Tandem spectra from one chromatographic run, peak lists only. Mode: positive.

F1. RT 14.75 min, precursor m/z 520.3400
|| mz || RelativeIntensity ||
|| 56.9581 || 33 ||
|| 73.0485 || 352 ||
|| 74.0480 || 45 ||
|| 74.0981 || 1000 ||
|| 75.0277 || 80 ||
|| 75.1013 || 104 ||
|| 91.0580 || 39 ||
|| 113.8794 || 46 ||
|| 149.0469 || 178 ||
|| 271.9323 || 45 ||
|| 281.0540 || 81 ||
|| 356.0790 || 45 ||
|| 428.6773 || 54 ||
|| 455.5165 || 58 ||

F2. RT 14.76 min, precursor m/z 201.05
|| mz || RelativeIntensity ||
|| 55.0557 || 42 ||
|| 79.8979 || 44 ||
|| 80.0509 || 248 ||
|| 108.0461 || 1000 ||
|| 113.8727 || 55 ||

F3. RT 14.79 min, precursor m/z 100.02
|| mz || RelativeIntensity ||
|| 55.0558 || 1000 ||
|| 57.0181 || 39 ||
|| 58.0667 || 432 ||
|| 59.0505 || 57 ||
|| 64.9083 || 50 ||
|| 79.0560 || 105 ||
|| 81.0717 || 438 ||
|| 81.0758 || 78 ||
|| 83.0508 || 424 ||
|| 83.0872 || 802 ||
|| 89.9718 || 76 ||

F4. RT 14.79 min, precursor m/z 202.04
|| mz || RelativeIntensity ||
|| 56.0712 || 59 ||
|| 68.9986 || 66 ||
|| 69.0509 || 74 ||
|| 69.0544 || 78 ||
|| 80.0512 || 83 ||
|| 89.9746 || 77 ||
|| 108.0462 || 1000 ||
|| 108.8920 || 70 ||
|| 131.9569 || 79 ||

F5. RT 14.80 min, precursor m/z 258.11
|| mz || RelativeIntensity ||
|| 75.0277 || 1000 ||
|| 89.9758 || 74 ||
|| 93.0386 || 78 ||
|| 104.1089 || 148 ||

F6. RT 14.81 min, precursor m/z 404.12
|| mz || RelativeIntensity ||
|| 59.9324 || 28 ||
|| 72.8805 || 34 ||
|| 89.9760 || 38 ||
|| 90.9922 || 35 ||
|| 149.0467 || 1000 ||
|| 150.0478 || 266 ||
|| 151.0260 || 483 ||
|| 151.0433 || 84 ||
|| 152.0269 || 57 ||
|| 167.0578 || 72 ||
|| 231.8768 || 43 ||
|| 239.2211 || 51 ||
|| 249.0020 || 45 ||
|| 360.2416 || 228 ||
|| 361.2436 || 232 ||
|| 362.2420 || 79 ||

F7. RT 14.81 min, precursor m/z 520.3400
|| mz || RelativeIntensity ||
|| 73.0437 || 46 ||
|| 73.0483 || 324 ||
|| 74.0981 || 1000 ||
|| 75.0277 || 253 ||
|| 75.1013 || 84 ||
|| 81.0961 || 50 ||
|| 113.8700 || 64 ||
|| 149.0467 || 272 ||
|| 221.0864 || 65 ||
|| 240.8487 || 58 ||

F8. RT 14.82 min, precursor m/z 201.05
|| mz || RelativeIntensity ||
|| 57.0371 || 43 ||
|| 66.0758 || 44 ||
|| 69.0712 || 48 ||
|| 72.8806 || 67 ||
|| 80.0515 || 163 ||
|| 81.0628 || 54 ||
|| 102.0931 || 80 ||
|| 108.0462 || 1000 ||
|| 113.8761 || 61 ||
|| 169.0996 || 65 ||

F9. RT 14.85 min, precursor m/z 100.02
|| mz || RelativeIntensity ||
|| 53.0399 || 53 ||
|| 55.0558 || 1000 ||
|| 58.0666 || 393 ||
|| 59.0508 || 88 ||
|| 69.0349 || 53 ||
|| 71.0508 || 66 ||
|| 79.0559 || 96 ||
|| 81.0714 || 458 ||
|| 83.0508 || 349 ||
|| 83.0873 || 805 ||
|| 92.1271 || 62 ||

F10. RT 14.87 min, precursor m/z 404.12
|| mz || RelativeIntensity ||
|| 65.0602 || 22 ||
|| 72.8764 || 30 ||
|| 89.9706 || 40 ||
|| 93.9690 || 27 ||
|| 148.9444 || 26 ||
|| 149.0469 || 1000 ||
|| 150.0466 || 286 ||
|| 151.0260 || 498 ||
|| 151.0439 || 129 ||
|| 152.0271 || 54 ||
|| 153.0225 || 57 ||
|| 158.9879 || 27 ||
|| 167.0577 || 121 ||
|| 360.2415 || 319 ||
|| 361.2436 || 378 ||
|| 362.2454 || 69 ||

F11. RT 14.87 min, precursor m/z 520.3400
|| mz || RelativeIntensity ||
|| 71.8865 || 43 ||
|| 73.0485 || 382 ||
|| 74.0981 || 1000 ||
|| 75.0277 || 126 ||
|| 75.1015 || 101 ||
|| 113.8746 || 62 ||
|| 144.8894 || 60 ||
|| 149.0470 || 288 ||
|| 225.0457 || 62 ||
|| 455.4994 || 106 ||

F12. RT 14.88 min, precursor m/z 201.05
|| mz || RelativeIntensity ||
|| 57.0714 || 45 ||
|| 72.8787 || 41 ||
|| 80.0511 || 229 ||
|| 81.0714 || 55 ||
|| 88.0773 || 59 ||
|| 89.9765 || 57 ||
|| 93.0715 || 45 ||
|| 108.0463 || 1000 ||
|| 108.9560 || 44 ||
|| 113.8733 || 60 ||
|| 130.0669 || 55 ||
|| 156.0827 || 64 ||
|| 165.0055 || 47 ||
|| 168.1047 || 66 ||
|| 192.0954 || 53 ||

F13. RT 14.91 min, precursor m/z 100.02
|| mz || RelativeIntensity ||
|| 55.0558 || 1000 ||
|| 56.0505 || 55 ||
|| 58.0666 || 344 ||
|| 59.0506 || 169 ||
|| 71.0509 || 81 ||
|| 76.9503 || 60 ||
|| 79.0559 || 81 ||
|| 81.0714 || 372 ||
|| 82.0753 || 75 ||
|| 83.0507 || 323 ||
|| 83.0873 || 748 ||
|| 89.9730 || 113 ||

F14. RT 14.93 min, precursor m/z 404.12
|| mz || RelativeIntensity ||
|| 56.0471 || 17 ||
|| 63.0719 || 17 ||
|| 72.8793 || 17 ||
|| 133.0162 || 29 ||
|| 149.0467 || 1000 ||
|| 150.0462 || 292 ||
|| 151.0261 || 371 ||
|| 151.0434 || 150 ||
|| 152.0259 || 118 ||
|| 153.0233 || 33 ||
|| 167.0580 || 129 ||
|| 169.0370 || 40 ||
|| 171.2193 || 25 ||
|| 198.9242 || 23 ||
|| 216.0284 || 23 ||
|| 246.8473 || 23 ||
|| 360.2412 || 252 ||
|| 361.2435 || 327 ||
|| 362.2415 || 126 ||
|| 392.1375 || 24 ||

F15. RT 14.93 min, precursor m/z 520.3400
|| mz || RelativeIntensity ||
|| 72.8801 || 58 ||
|| 73.0483 || 433 ||
|| 74.0981 || 1000 ||
|| 75.0277 || 241 ||
|| 89.9731 || 66 ||
|| 99.9004 || 55 ||
|| 149.0473 || 282 ||
|| 150.0464 || 72 ||
|| 162.9412 || 68 ||
|| 225.0447 || 68 ||
|| 288.8957 || 74 ||
|| 292.0974 || 60 ||
|| 325.0973 || 67 ||
|| 504.9073 || 62 ||

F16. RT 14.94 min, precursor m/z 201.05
|| mz || RelativeIntensity ||
|| 57.0715 || 58 ||
|| 63.9288 || 61 ||
|| 72.8795 || 77 ||
|| 74.9921 || 70 ||
|| 80.0512 || 130 ||
|| 89.9762 || 98 ||
|| 108.0463 || 1000 ||

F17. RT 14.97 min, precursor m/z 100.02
|| mz || RelativeIntensity ||
|| 55.0558 || 1000 ||
|| 56.0442 || 55 ||
|| 58.0667 || 353 ||
|| 58.9397 || 59 ||
|| 59.0506 || 78 ||
|| 71.0505 || 90 ||
|| 72.8799 || 72 ||
|| 79.0560 || 127 ||
|| 81.0716 || 721 ||
|| 82.0748 || 65 ||
|| 83.0509 || 453 ||
|| 83.0873 || 860 ||

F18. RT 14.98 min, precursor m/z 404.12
|| mz || RelativeIntensity ||
|| 77.0112 || 24 ||
|| 89.9206 || 28 ||
|| 89.9772 || 29 ||
|| 133.0153 || 39 ||
|| 149.0467 || 1000 ||
|| 150.0469 || 278 ||
|| 151.0259 || 438 ||
|| 151.0440 || 176 ||
|| 152.0267 || 116 ||
|| 153.0231 || 49 ||
|| 167.0574 || 111 ||
|| 169.0376 || 41 ||
|| 243.8515 || 39 ||
|| 360.2399 || 278 ||
|| 361.2428 || 277 ||
|| 362.2414 || 145 ||

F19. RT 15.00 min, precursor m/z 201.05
|| mz || RelativeIntensity ||
|| 72.0696 || 65 ||
|| 80.0511 || 133 ||
|| 81.0205 || 71 ||
|| 108.0461 || 1000 ||
|| 168.1046 || 85 ||

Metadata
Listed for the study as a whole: Bacteria, Fungi
Acquired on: Q Exactive Plus
Run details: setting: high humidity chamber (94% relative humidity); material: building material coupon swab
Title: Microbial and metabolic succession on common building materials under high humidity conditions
